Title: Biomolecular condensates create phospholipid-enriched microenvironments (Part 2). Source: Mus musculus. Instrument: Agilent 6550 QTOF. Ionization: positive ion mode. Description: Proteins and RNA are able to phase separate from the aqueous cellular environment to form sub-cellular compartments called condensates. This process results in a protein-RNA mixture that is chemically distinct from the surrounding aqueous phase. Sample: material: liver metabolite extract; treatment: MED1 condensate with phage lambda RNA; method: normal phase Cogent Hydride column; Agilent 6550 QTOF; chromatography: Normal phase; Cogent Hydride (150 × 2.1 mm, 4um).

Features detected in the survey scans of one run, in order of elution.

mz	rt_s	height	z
414.9	1594	8.8e3	-
421.0	1594	8.4e3	-
120.9	1594	8.1e3	-
234.1	1594	8.0e3	-
150.1	1594	7.9e3	-
136.1	1594	7.6e3	-
218.2	1594	7.3e3	-
108.1	1594	7.0e3	-
154.1	1594	7.0e3	-
227.2	1594	7.0e3	-
220.1	1594	6.2e3	-
214.2	1594	6.1e3	-
196.1	1594	5.9e3	-
169.1	1594	5.9e3	-
207.1	1594	5.4e3	-
182.1	1594	5.2e3	-
164.1	1594	5.1e3	-
252.2	1594	5.0e3	-
211.1	1594	4.8e3	-
194.1	1594	4.4e3	-
248.2	1594	4.4e3	-
207.2	1594	4.1e3	-
219.2	1594	3.7e3	-
101.1	1594	3.5e3	-
230.2	1594	3.4e3	-
221.1	1594	3.2e3	-
141.0	1594	2.9e3	-
176.1	1595	3.3e4	-
124.1	1595	3.0e4	-
115.1	1595	2.8e4	-
157.2	1595	2.1e4	-
128.1	1595	2.0e4	-
110.1	1595	2.0e4	-
128.1	1595	1.3e4	-
126.1	1595	1.3e4	-
155.1	1595	1.3e4	-
97.1	1595	1.2e4	-
123.1	1595	1.2e4	-
850.9	1595	1.1e4	1
116.1	1595	1.1e4	-
167.1	1595	1.1e4	-
113.1	1595	1.1e4	-
109.1	1595	9.5e3	-
168.1	1595	7.4e3	-
94.1	1595	7.3e3	-
95.0	1595	7.2e3	-
175.1	1595	6.7e3	-
199.1	1595	6.6e3	-
87.1	1595	6.5e3	-
152.1	1595	6.4e3	-
195.2	1595	6.0e3	-
182.2	1595	5.8e3	-
205.1	1595	5.2e3	-
421.9	1595	5.1e3	-
181.1	1595	4.4e3	-
84.1	1595	4.1e3	-
168.1	1595	3.2e3	-
385.0	1595	2.8e3	-
167.2	1595	2.7e3	-
246.2	1596	1.7e4	-
100.1	1596	1.2e4	-
154.1	1596	1.2e4	-
189.2	1596	8.5e3	-
192.1	1596	7.6e3	-
852.9	1596	6.5e3	-
164.1	1596	6.5e3	-
812.9	1596	6.5e3	-
188.2	1596	5.6e3	-
98.1	1596	4.8e3	-
146.2	1596	4.5e3	-
191.1	1596	4.5e3	-
101.1	1596	4.0e3	-
273.1	1596	3.5e3	-
196.2	1596	3.3e3	-
269.2	1596	3.3e3	-
239.2	1596	3.3e3	-
363.2	1596	3.2e3	-
181.2	1596	3.1e3	-
320.2	1597	8.1e3	-
103.1	1597	7.5e3	-
191.1	1597	5.0e3	-
343.2	1597	4.7e3	-
133.1	1597	4.2e3	-
814.9	1597	3.6e3	-
357.2	1597	2.6e3	-
274.2	1597	2.3e3	-
775.0	1598	1.4e4	-
759.0	1598	6.6e3	-
777.0	1598	6.5e3	-
384.3	1598	4.7e3	-
297.3	1598	3.4e3	-
381.2	1598	2.7e3	-
313.3	1598	2.6e3	-
737.0	1599	1.6e4	1
173.1	1599	9.9e3	-
315.2	1599	4.1e3	-
796.9	1599	3.2e3	-
259.2	1599	2.9e3	-
297.2	1599	2.6e3	-
1069.1	1599	2.4e3	-
253.2	1599	2.3e3	-
153.1	1600	1.4e4	-
739.0	1600	6.6e3	-
277.1	1600	4.5e3	-
1067.1	1600	4.5e3	-
299.2	1600	2.8e3	-
355.0	1600	2.7e3	-
699.1	1601	2.8e4	1
383.3	1601	1.6e4	-
129.1	1601	1.2e4	-
461.4	1601	1.1e4	1
384.0	1601	1.1e4	1
1029.1	1601	9.1e3	1
121.1	1601	8.8e3	-
247.1	1601	8.5e3	-
180.1	1601	7.8e3	-
721.0	1601	7.3e3	-
133.1	1601	5.4e3	-
259.1	1601	5.1e3	-
714.0	1601	4.6e3	-
231.1	1601	4.5e3	-
343.3	1601	4.1e3	-
301.2	1601	4.0e3	-
329.2	1601	3.7e3	-
355.3	1601	3.6e3	-
399.3	1601	3.5e3	-
218.1	1601	3.3e3	-
464.1	1601	3.3e3	-
357.2	1601	2.9e3	-
473.3	1601	2.7e3	-
157.2	1602	1.6e4	-
186.1	1602	4.7e3	-
675.1	1602	3.9e3	-
462.1	1603	2.1e4	-
449.3	1603	1.5e4	1
433.2	1603	9.0e3	-
350.2	1604	3.0e4	-
119.1	1604	1.6e4	-
991.1	1604	1.4e4	1
279.2	1604	7.2e3	-
369.2	1604	5.9e3	-
1013.1	1604	5.1e3	-
683.1	1605	1.3e4	-
975.2	1607	9.4e3	-
269.2	1614	1.2e4	-
261.1	1616	1.2e4	-
255.2	1617	1.2e4	-
149.0	1620	1.4e4	-
204.1	1621	1.3e4	-
968.1	1629	1.7e4	-
317.1	1630	1.8e4	-
239.1	1630	1.7e4	-
317.1	1637	2.9e4	-
239.1	1642	1.6e4	-
222.1	1645	2.4e4	-
317.1	1657	2.9e4	-
317.1	1670	3.0e4	-
236.1	1670	2.3e4	-
317.1	1683	2.8e4	-
638.1	1684	2.2e4	-
